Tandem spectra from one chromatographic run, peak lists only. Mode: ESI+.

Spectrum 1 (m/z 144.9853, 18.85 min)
strong (>30%): 121.966 131.961
medium (5-30%): 103.955 123.964 133.960 144.983
weak (<5%): 122.967 132.966

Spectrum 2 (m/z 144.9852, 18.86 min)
strong (>30%): 121.966 131.962
medium (5-30%): 103.955 123.965 144.982
weak (<5%): 62.930 122.968 133.960

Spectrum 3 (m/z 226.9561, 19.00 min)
strong (>30%): 90.977 143.959 158.965
medium (5-30%): 114.957 116.955 132.972 140.996 145.956 161.970 163.969 179.979 184.986 186.979
weak (<5%): 115.974 127.975 133.974 134.959 142.993 158.998 162.977 181.977 226.958

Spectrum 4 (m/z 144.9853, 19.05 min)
strong (>30%): 121.967 131.962
medium (5-30%): 103.955 123.965 133.960 144.983
weak (<5%): 62.931 122.970

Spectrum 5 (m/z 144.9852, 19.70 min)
strong (>30%): 121.967 131.962
medium (5-30%): 103.956 123.964 144.983
weak (<5%): 62.930 105.954 133.961

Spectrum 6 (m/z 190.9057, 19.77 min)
strong (>30%): 108.907 149.931
medium (5-30%): 86.102 87.980 107.968 118.953 119.047 120.967 121.971 122.983 123.966 133.053 136.066 139.962 148.995 162.125 167.960 172.092 174.053 178.891

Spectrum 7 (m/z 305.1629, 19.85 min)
strong (>30%): 90.977 305.159
medium (5-30%): 91.055 212.241
weak (<5%): 144.954 158.965 167.886 184.894 188.987 213.250 219.931 220.889 222.864 223.031 236.905 238.906 239.867 256.861 258.887 260.893 263.860 299.888

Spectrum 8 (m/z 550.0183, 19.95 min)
strong (>30%): 115.959 133.970 526.992
medium (5-30%): 113.964 508.981 525.994 527.493 527.992 538.499
weak (<5%): 95.010 116.960 131.974 134.975 151.980 166.942 464.729 470.983 507.983 509.479 517.977 526.493 536.990

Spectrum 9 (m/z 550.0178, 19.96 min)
strong (>30%): 115.960 133.970 526.992
medium (5-30%): 113.964 508.984 525.993 527.493 527.998 538.501
weak (<5%): 95.011 116.958 131.977 151.979 464.722 470.985 509.480 509.981 517.984 526.495 528.492 539.005 539.495

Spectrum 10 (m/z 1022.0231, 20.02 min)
strong (>30%): 943.988
medium (5-30%): 101.002 944.986
weak (<5%): 178.941 944.086 945.986

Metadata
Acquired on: Maxis II HD Bruker q-TOF
Study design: A spectral library dataset of NIH natural products plate 15 acquired with different MS/MS precursor filtering (isolation) windows from 0.5 to 10 Da. The design tests how window width affects acquisition; blanks are included.
This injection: method: filtering window 3 Da; material: NIH natural products library plate 15
Study: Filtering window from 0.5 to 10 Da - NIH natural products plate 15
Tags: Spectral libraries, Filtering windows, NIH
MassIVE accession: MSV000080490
